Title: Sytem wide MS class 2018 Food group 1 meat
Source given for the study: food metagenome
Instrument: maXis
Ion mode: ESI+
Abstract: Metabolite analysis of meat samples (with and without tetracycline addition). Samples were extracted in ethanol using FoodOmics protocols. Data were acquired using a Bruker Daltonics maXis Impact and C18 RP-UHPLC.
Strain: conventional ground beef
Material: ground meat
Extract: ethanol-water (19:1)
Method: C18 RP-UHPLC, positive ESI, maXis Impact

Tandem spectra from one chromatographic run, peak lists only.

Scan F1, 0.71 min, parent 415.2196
++++ (>60%) at m/z 199.1074, 302.1342.
+++ (25-60%) at m/z 227.1023.
++ (5-25%) at m/z 70.0663, 86.0957, 143.1191, 171.1107, 183.1519, 187.0718, 187.1065, 200.1118, 205.0793, 303.1407, 415.2212.

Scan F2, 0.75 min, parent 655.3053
++++ (>60%) at m/z 655.3036.
++ (5-25%) at m/z 213.0867, 310.1391, 312.1565, 381.2166, 409.2096, 523.2505, 558.2515, 559.2580, 638.2718.
+ (<5%) at m/z 133.0603, 215.1036, 346.1732, 541.2449.

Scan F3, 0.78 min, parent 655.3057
++++ (>60%) at m/z 655.3050.
+++ (25-60%) at m/z 213.0869.
++ (5-25%) at m/z 133.0623, 185.0964, 310.1398, 312.1562, 381.2103, 409.2128, 523.2505, 541.2216, 558.2531, 559.2532, 638.2794, 639.2781.

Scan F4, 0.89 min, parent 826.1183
++++ (>60%) at m/z 622.0285.
+++ (25-60%) at m/z 188.0709.
++ (5-25%) at m/z 205.0967, 623.0311.
+ (<5%) at m/z 189.0739.

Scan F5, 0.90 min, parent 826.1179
++++ (>60%) at m/z 622.0286.
+++ (25-60%) at m/z 188.0709.
++ (5-25%) at m/z 205.0972, 623.0316.
+ (<5%) at m/z 189.0741.

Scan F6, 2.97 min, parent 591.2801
++++ (>60%) at m/z 242.1129, 478.1945, 591.2792.
+++ (25-60%) at m/z 155.0813, 183.1487, 224.1023, 355.1977, 373.1542, 479.1988.
++ (5-25%) at m/z 191.0839, 211.1416, 215.1390, 243.1301, 355.1459.

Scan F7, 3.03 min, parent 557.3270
++++ (>60%) at m/z 171.1125, 199.1070, 298.1759.
+++ (25-60%) at m/z 147.0754, 169.1328, 197.1272, 260.1596, 411.2594, 557.3258.
++ (5-25%) at m/z 130.0482, 280.1643, 299.1780, 310.2121, 456.2818.

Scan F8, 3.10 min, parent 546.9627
++++ (>60%) at m/z 344.1429.
+++ (25-60%) at m/z 86.0961, 201.1224, 229.1172.
++ (5-25%) at m/z 183.1115, 202.1249, 203.0648, 203.1381, 231.0598, 316.1485, 345.1461, 429.2311.
+ (<5%) at m/z 411.2205, 457.2274.

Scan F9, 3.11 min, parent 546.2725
++++ (>60%) at m/z 201.1218, 344.1425.
+++ (25-60%) at m/z 86.0960, 229.1165.
++ (5-25%) at m/z 183.1107, 202.1239, 203.0629, 203.1371, 230.1180, 231.0592, 316.1471, 345.1458, 429.2312.
+ (<5%) at m/z 457.2250.

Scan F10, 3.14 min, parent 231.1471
++++ (>60%) at m/z 121.0635.
+++ (25-60%) at m/z 111.0905.
++ (5-25%) at m/z 91.0532, 93.0691, 103.0532, 122.0668, 231.1466.

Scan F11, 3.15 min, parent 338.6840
++++ (>60%) at m/z 120.0793.
+++ (25-60%) at m/z 129.1010.
++ (5-25%) at m/z 70.0644, 84.0797, 103.0538, 185.0892, 209.0901, 213.0835, 226.1154, 244.1262.
+ (<5%) at m/z 72.0804, 121.0829, 256.1608, 265.1510.

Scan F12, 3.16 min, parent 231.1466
++++ (>60%) at m/z 121.0634.
+++ (25-60%) at m/z 103.0530, 111.0905.
++ (5-25%) at m/z 91.0535, 93.0689, 122.0662, 231.1469.
+ (<5%) at m/z 105.0432, 112.0936.

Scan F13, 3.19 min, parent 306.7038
++++ (>60%) at m/z 129.1003.
+++ (25-60%) at m/z 186.1208.
++ (5-25%) at m/z 72.0802, 84.0801, 86.0953, 116.0685, 130.1039, 141.1006, 169.0942, 183.1473, 237.1559, 256.1627, 267.1793, 285.1881.

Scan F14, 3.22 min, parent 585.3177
++++ (>60%) at m/z 213.0847, 326.1676.
+++ (25-60%) at m/z 86.0960, 147.0746, 185.0903, 260.1578.
++ (5-25%) at m/z 130.0480, 183.1469, 196.0587, 214.0878, 308.1568, 327.1709, 439.2511, 585.3173.

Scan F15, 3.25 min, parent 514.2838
++++ (>60%) at m/z 183.1474, 300.1906.
+++ (25-60%) at m/z 187.1061, 203.1378, 211.1416.
++ (5-25%) at m/z 70.0643, 141.1009, 169.0957, 184.1521, 213.0871, 215.1008, 301.1916, 312.1538, 415.2198.

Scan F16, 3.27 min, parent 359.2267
++++ (>60%) at m/z 143.1164.
+++ (25-60%) at m/z 86.0962.
++ (5-25%) at m/z 144.1204, 171.1115, 189.1222.
+ (<5%) at m/z 87.1002, 129.1005.

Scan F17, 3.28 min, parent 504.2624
++++ (>60%) at m/z 187.1076.
+++ (25-60%) at m/z 215.1014.
++ (5-25%) at m/z 129.1018, 132.0984, 142.0855, 159.0743, 169.1000, 171.1107, 173.1290, 188.1109, 219.1347, 229.1163, 286.1365, 373.1723.

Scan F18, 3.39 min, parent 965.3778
++++ (>60%) at m/z 393.1746.
+++ (25-60%) at m/z 965.3773.
++ (5-25%) at m/z 212.1030, 279.0946, 296.1229, 345.1027, 376.1504, 394.1768, 430.1920, 508.2004, 509.1985, 573.2112, 948.3525.
+ (<5%) at m/z 458.1826.

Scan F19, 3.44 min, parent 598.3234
++++ (>60%) at m/z 169.0964, 337.1846.
+++ (25-60%) at m/z 116.0696, 141.1012, 266.1481, 284.1593, 576.3134.
++ (5-25%) at m/z 70.0656, 240.1330, 309.1900, 338.1876, 408.2234, 434.2375, 505.2742.

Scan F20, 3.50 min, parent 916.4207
++++ (>60%) at m/z 342.1279, 684.2787, 797.3615, 916.4193.
+++ (25-60%) at m/z 441.1967, 685.2819.
++ (5-25%) at m/z 227.1007, 457.1552, 554.2784, 567.2016, 585.2111, 666.2702, 673.3372, 798.3641.

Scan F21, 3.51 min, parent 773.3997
++++ (>60%) at m/z 387.1493, 486.2153.
+++ (25-60%) at m/z 201.0853, 286.1364, 357.1735, 432.2077, 458.1873, 458.2213, 557.2547.
++ (5-25%) at m/z 229.1133, 231.0960, 272.1214, 433.2105, 644.2853.

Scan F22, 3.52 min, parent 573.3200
++++ (>60%) at m/z 286.1384.
+++ (25-60%) at m/z 86.0963, 385.2071.
++ (5-25%) at m/z 145.0616, 171.1473, 173.0541, 185.1645, 189.1250, 201.1218, 240.1354, 258.1421, 272.1208, 287.1406, 357.2135.

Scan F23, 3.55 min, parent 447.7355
++++ (>60%) at m/z 136.0751.
++ (5-25%) at m/z 86.0955, 91.0555, 119.0490, 137.0779, 175.1176, 201.1221, 216.0957, 233.0905, 251.1006, 271.1737.
+ (<5%) at m/z 116.0699, 229.1181, 385.2173.

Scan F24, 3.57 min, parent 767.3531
++++ (>60%) at m/z 159.1123, 187.1069, 449.2014.
+++ (25-60%) at m/z 220.0914, 263.1025, 334.1740, 362.1694, 431.1892, 450.2080, 548.2691.
++ (5-25%) at m/z 120.0804, 342.1634, 520.2737, 767.3525.

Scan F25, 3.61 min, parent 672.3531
++++ (>60%) at m/z 226.1173, 444.2436.
+++ (25-60%) at m/z 155.0813, 311.2082, 339.2028.
++ (5-25%) at m/z 198.1215, 201.1261, 227.1187, 229.1203, 340.2059, 426.2336, 427.2214, 445.2477, 454.2287.

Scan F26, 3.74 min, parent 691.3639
++++ (>60%) at m/z 351.2021, 379.1966.
+++ (25-60%) at m/z 143.1177, 252.1342, 298.1396, 397.2071, 691.3635.
++ (5-25%) at m/z 169.0972, 209.0910, 268.1649, 352.2055, 369.2145, 492.2800, 510.2901.

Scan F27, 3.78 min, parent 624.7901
++++ (>60%) at m/z 622.0267.
++ (5-25%) at m/z 540.0038, 623.0300.
+ (<5%) at m/z 475.9924, 477.9887, 558.0132.

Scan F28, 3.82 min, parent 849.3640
++++ (>60%) at m/z 244.0916, 343.1604.
+++ (25-60%) at m/z 216.0978, 344.1478, 587.2288, 700.3148, 849.3633.
++ (5-25%) at m/z 229.1188, 245.0787, 358.1589, 472.2030, 588.2339, 846.3950, 847.3923.

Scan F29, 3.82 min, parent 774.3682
++++ (>60%) at m/z 344.1446.
+++ (25-60%) at m/z 187.1073, 475.1844.
++ (5-25%) at m/z 229.1168, 345.1485, 362.1013, 399.1871, 447.1901, 448.1943, 457.2280, 476.1862, 560.2751, 588.2689, 589.2720.

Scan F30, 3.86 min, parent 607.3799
++++ (>60%) at m/z 197.1281.
+++ (25-60%) at m/z 169.1333, 312.1914, 607.3828.
++ (5-25%) at m/z 116.0701, 170.1352, 198.1326, 278.1844, 296.1966, 313.1940, 393.2505, 492.3165.
+ (<5%) at m/z 215.1371, 493.3193.

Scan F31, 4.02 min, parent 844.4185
++++ (>60%) at m/z 644.3409.
+++ (25-60%) at m/z 337.2225, 645.3415.
++ (5-25%) at m/z 155.0810, 183.1492, 252.1338, 280.1291, 365.2178, 366.2197, 479.2636, 480.2469, 490.2630, 646.3467, 844.4211.

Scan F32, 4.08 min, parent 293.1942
++++ (>60%) at m/z 230.1064, 248.1175.
+++ (25-60%) at m/z 212.0960.
++ (5-25%) at m/z 72.0815, 157.0519, 175.0646, 176.0614, 193.1229, 194.0847, 202.1280, 207.0885, 231.1115, 249.1211, 257.1187.

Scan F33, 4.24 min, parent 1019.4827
++++ (>60%) at m/z 1016.4954.
+++ (25-60%) at m/z 1017.5014.
++ (5-25%) at m/z 227.1017, 314.1328, 319.1434, 340.1900, 359.1712, 445.1766, 572.3268, 784.3539, 785.3550, 885.3936, 904.4376, 1019.4890.

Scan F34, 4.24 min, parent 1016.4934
++++ (>60%) at m/z 1016.4949.
++ (5-25%) at m/z 227.0983, 314.1370, 340.1849, 441.2368, 445.1730, 446.1785, 486.2925, 572.3307, 573.3367, 671.2750, 784.3513, 785.3774, 885.4050.

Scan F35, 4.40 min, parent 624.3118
++++ (>60%) at m/z 622.0286.
++ (5-25%) at m/z 540.0059.
+ (<5%) at m/z 477.9892, 558.0151.

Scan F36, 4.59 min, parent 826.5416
++++ (>60%) at m/z 327.2033, 426.2716, 525.3420.
+++ (25-60%) at m/z 186.1239, 214.1191.
++ (5-25%) at m/z 312.2261, 328.2069, 411.2945, 427.2742, 497.3451, 526.3425, 624.4073, 625.4072, 737.4885.

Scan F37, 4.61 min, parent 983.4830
++++ (>60%) at m/z 983.4852.
++ (5-25%) at m/z 110.0716, 416.2281, 531.2562, 677.3234, 705.3215, 706.3233, 852.3821.
+ (<5%) at m/z 285.1378, 646.2845, 678.3330, 824.3967, 853.3910, 965.4786.

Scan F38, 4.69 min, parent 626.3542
++++ (>60%) at m/z 623.0312.
+++ (25-60%) at m/z 624.0345.
++ (5-25%) at m/z 120.0814, 231.1138, 249.1235, 279.1699, 330.1820, 541.0086.
+ (<5%) at m/z 176.1078, 221.1266, 394.9741, 477.0016, 559.0201, 622.0311.

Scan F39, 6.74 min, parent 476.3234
++++ (>60%) at m/z 196.0835, 337.2739.
+++ (25-60%) at m/z 169.0714, 195.0746.
++ (5-25%) at m/z 95.0838, 121.1005, 163.1473, 170.0738, 180.0500, 184.0730, 197.0820, 216.0629, 306.2809, 338.2801.

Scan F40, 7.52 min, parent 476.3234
++++ (>60%) at m/z 195.0755.
+++ (25-60%) at m/z 196.0819.
++ (5-25%) at m/z 169.0737, 346.2854, 364.2959, 476.3232.
+ (<5%) at m/z 180.0502.

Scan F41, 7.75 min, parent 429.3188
++++ (>60%) at m/z 429.3197.
++ (5-25%) at m/z 307.3099, 427.3671.

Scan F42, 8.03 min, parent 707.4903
++++ (>60%) at m/z 707.4920.
+ (<5%) at m/z 377.2678.

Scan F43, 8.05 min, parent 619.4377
++++ (>60%) at m/z 540.0084, 619.4389.
+++ (25-60%) at m/z 477.9871.
++ (5-25%) at m/z 184.0738, 393.9698, 413.9752, 415.9690, 455.9865, 475.9940, 541.0099, 558.0189.
+ (<5%) at m/z 331.9559, 349.9675, 457.9825.

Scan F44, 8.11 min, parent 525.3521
++++ (>60%) at m/z 525.3514.
+ (<5%) at m/z 197.1190.

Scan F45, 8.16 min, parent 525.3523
++++ (>60%) at m/z 525.3521.
++ (5-25%) at m/z 273.1786.

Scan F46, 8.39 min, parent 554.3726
++++ (>60%) at m/z 554.3726.
++ (5-25%) at m/z 340.3241.
+ (<5%) at m/z 283.2659, 284.2666, 299.1935.

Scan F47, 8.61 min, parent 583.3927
++++ (>60%) at m/z 583.3939.
+ (<5%) at m/z 366.3423.

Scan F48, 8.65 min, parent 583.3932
++++ (>60%) at m/z 583.3918.

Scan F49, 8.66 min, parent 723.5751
++++ (>60%) at m/z 379.2823.
+++ (25-60%) at m/z 367.2833.
++ (5-25%) at m/z 368.2856, 380.2848.
+ (<5%) at m/z 381.2882.

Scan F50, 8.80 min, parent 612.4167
++++ (>60%) at m/z 612.4150.

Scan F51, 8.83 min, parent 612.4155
++++ (>60%) at m/z 612.4153.

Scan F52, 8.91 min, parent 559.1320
++++ (>60%) at m/z 559.1318.
++ (5-25%) at m/z 301.2160.
+ (<5%) at m/z 225.0366.

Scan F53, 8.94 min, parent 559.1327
++++ (>60%) at m/z 559.1315.
++ (5-25%) at m/z 135.0080.

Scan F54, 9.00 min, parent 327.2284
++++ (>60%) at m/z 327.2292.
++ (5-25%) at m/z 83.0890, 284.2983.
+ (<5%) at m/z 108.0894, 140.1142, 266.2553.

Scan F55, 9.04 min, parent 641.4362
++++ (>60%) at m/z 641.4356.

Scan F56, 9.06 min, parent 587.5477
++++ (>60%) at m/z 587.5538.
++ (5-25%) at m/z 558.0016.

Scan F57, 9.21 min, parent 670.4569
++++ (>60%) at m/z 670.4557.

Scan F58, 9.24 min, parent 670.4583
++++ (>60%) at m/z 670.4578.
+ (<5%) at m/z 69.3410.

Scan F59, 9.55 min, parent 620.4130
++++ (>60%) at m/z 540.0084.
+++ (25-60%) at m/z 477.9921, 558.0179.
++ (5-25%) at m/z 287.9475, 331.9536, 351.9613, 393.9686, 413.9783, 415.9744, 455.9893, 475.9937, 541.0051, 559.0212, 620.4146.

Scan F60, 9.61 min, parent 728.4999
++++ (>60%) at m/z 728.4992.
++ (5-25%) at m/z 184.0725.
+ (<5%) at m/z 184.8929.

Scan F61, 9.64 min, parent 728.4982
++++ (>60%) at m/z 728.4988.
+ (<5%) at m/z 184.0723.

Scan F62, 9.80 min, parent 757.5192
++++ (>60%) at m/z 757.5203.
+++ (25-60%) at m/z 184.0749.
++ (5-25%) at m/z 185.0772.
+ (<5%) at m/z 414.7696.

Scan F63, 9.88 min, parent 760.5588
++++ (>60%) at m/z 757.5194, 758.0223.
+++ (25-60%) at m/z 184.0744, 758.5251.
++ (5-25%) at m/z 759.0286.
+ (<5%) at m/z 125.0002.

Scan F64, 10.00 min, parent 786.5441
++++ (>60%) at m/z 786.5383.
+++ (25-60%) at m/z 184.0739.
++ (5-25%) at m/z 226.9510, 605.5486.

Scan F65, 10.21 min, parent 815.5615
++++ (>60%) at m/z 815.5626.
+++ (25-60%) at m/z 184.0736.
++ (5-25%) at m/z 207.9993, 261.2246, 284.8124, 339.2901, 340.2933.

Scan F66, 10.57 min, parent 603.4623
++++ (>60%) at m/z 603.4633.
++ (5-25%) at m/z 184.8856, 352.8049, 601.5309.
+ (<5%) at m/z 349.2333, 601.4537.

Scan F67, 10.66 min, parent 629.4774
++++ (>60%) at m/z 629.4765.
++ (5-25%) at m/z 90.9768, 158.9639, 200.9539, 226.9510, 291.1986, 293.2081, 349.2358, 627.4511.

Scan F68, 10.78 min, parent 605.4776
++++ (>60%) at m/z 605.4767.
++ (5-25%) at m/z 284.8143, 352.8013, 602.5261, 603.4469.
+ (<5%) at m/z 323.2548.

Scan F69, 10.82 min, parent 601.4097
++++ (>60%) at m/z 533.4196.
+++ (25-60%) at m/z 534.4207.
++ (5-25%) at m/z 90.9786, 158.9636, 226.9536, 535.4205, 599.3973, 599.7292.

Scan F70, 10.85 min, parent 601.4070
++++ (>60%) at m/z 533.4197.
+++ (25-60%) at m/z 534.4250.
++ (5-25%) at m/z 90.9763, 158.9639, 226.9516, 599.4021, 599.7352.
+ (<5%) at m/z 535.4243.

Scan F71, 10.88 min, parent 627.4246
++++ (>60%) at m/z 559.4345.
+++ (25-60%) at m/z 560.4396.
++ (5-25%) at m/z 158.9655, 226.9503, 561.4474, 624.0367.
+ (<5%) at m/z 319.2289.

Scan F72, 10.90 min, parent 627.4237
++++ (>60%) at m/z 559.4342.
+++ (25-60%) at m/z 560.4395.
++ (5-25%) at m/z 90.9783, 158.9648, 216.9218, 293.2086, 561.4393, 624.0460.

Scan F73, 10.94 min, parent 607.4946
++++ (>60%) at m/z 605.4762.
+++ (25-60%) at m/z 607.4913.
++ (5-25%) at m/z 141.1263, 200.9514, 311.2598, 313.2763, 339.2917, 575.5090, 591.5096.

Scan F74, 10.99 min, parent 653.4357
++++ (>60%) at m/z 319.2262, 585.4495.
+++ (25-60%) at m/z 375.2542, 586.4554.
++ (5-25%) at m/z 320.2275, 339.2939, 587.4615, 651.4578.

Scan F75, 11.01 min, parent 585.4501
++++ (>60%) at m/z 585.4521.
+ (<5%) at m/z 558.0226, 583.4386.

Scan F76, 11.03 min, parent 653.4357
++++ (>60%) at m/z 585.4492.
+++ (25-60%) at m/z 319.2254, 586.4499.
++ (5-25%) at m/z 90.9771, 158.9636, 216.9238, 226.9510, 339.2890, 587.4552, 650.4488, 651.4587.

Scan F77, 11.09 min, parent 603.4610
++++ (>60%) at m/z 603.4604.
++ (5-25%) at m/z 135.0040, 158.9643, 200.9530, 265.1782, 601.4695, 601.5244.

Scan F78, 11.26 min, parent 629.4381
++++ (>60%) at m/z 561.4506.
+++ (25-60%) at m/z 562.4529.
++ (5-25%) at m/z 563.4545.
+ (<5%) at m/z 321.2421.

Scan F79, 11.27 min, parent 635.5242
++++ (>60%) at m/z 633.5069.
+++ (25-60%) at m/z 635.5212.
++ (5-25%) at m/z 321.2383, 339.2901.
+ (<5%) at m/z 226.9524, 322.2430, 377.2692, 633.1475.

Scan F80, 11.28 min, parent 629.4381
++++ (>60%) at m/z 561.4506.
+++ (25-60%) at m/z 562.4525.
++ (5-25%) at m/z 563.4564.
+ (<5%) at m/z 90.9778.

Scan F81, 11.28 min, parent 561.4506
++++ (>60%) at m/z 561.4496.
++ (5-25%) at m/z 559.5171.
+ (<5%) at m/z 559.1392, 559.4081.

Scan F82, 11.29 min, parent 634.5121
++++ (>60%) at m/z 563.4561, 634.5114.
+++ (25-60%) at m/z 562.4502.
++ (5-25%) at m/z 321.2388, 339.2878, 377.2720, 564.4635, 631.4839.

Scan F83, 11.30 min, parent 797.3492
++++ (>60%) at m/z 561.4505.
+++ (25-60%) at m/z 562.4529.
++ (5-25%) at m/z 659.5148, 661.5444, 662.5424.
+ (<5%) at m/z 563.4540.

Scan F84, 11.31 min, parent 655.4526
++++ (>60%) at m/z 587.4659.
+++ (25-60%) at m/z 588.4708.
++ (5-25%) at m/z 321.2387, 339.2925, 589.4719.
+ (<5%) at m/z 377.2644.

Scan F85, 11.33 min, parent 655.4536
++++ (>60%) at m/z 587.4664.
+++ (25-60%) at m/z 588.4698.
++ (5-25%) at m/z 589.4753.

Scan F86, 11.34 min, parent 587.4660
++++ (>60%) at m/z 587.4646.
++ (5-25%) at m/z 587.5482.

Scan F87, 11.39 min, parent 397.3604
++++ (>60%) at m/z 397.3583.
+++ (25-60%) at m/z 187.1246.
++ (5-25%) at m/z 188.1256, 382.3386.
+ (<5%) at m/z 200.1322.

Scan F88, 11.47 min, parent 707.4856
++++ (>60%) at m/z 639.4973.
+++ (25-60%) at m/z 640.5002.
++ (5-25%) at m/z 575.4688, 641.5099.
+ (<5%) at m/z 704.5923.

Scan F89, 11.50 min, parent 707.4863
++++ (>60%) at m/z 639.4988.
+++ (25-60%) at m/z 640.5006.
++ (5-25%) at m/z 575.4684, 641.4985.
+ (<5%) at m/z 90.9778, 158.9657, 576.4708, 642.5082, 704.6062.

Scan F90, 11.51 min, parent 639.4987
++++ (>60%) at m/z 639.4960.
+++ (25-60%) at m/z 575.4661.
++ (5-25%) at m/z 200.9451, 623.0932.

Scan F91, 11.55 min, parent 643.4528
++++ (>60%) at m/z 575.4666.
+++ (25-60%) at m/z 576.4667.
++ (5-25%) at m/z 90.9771, 577.4708, 640.5012, 641.5115.
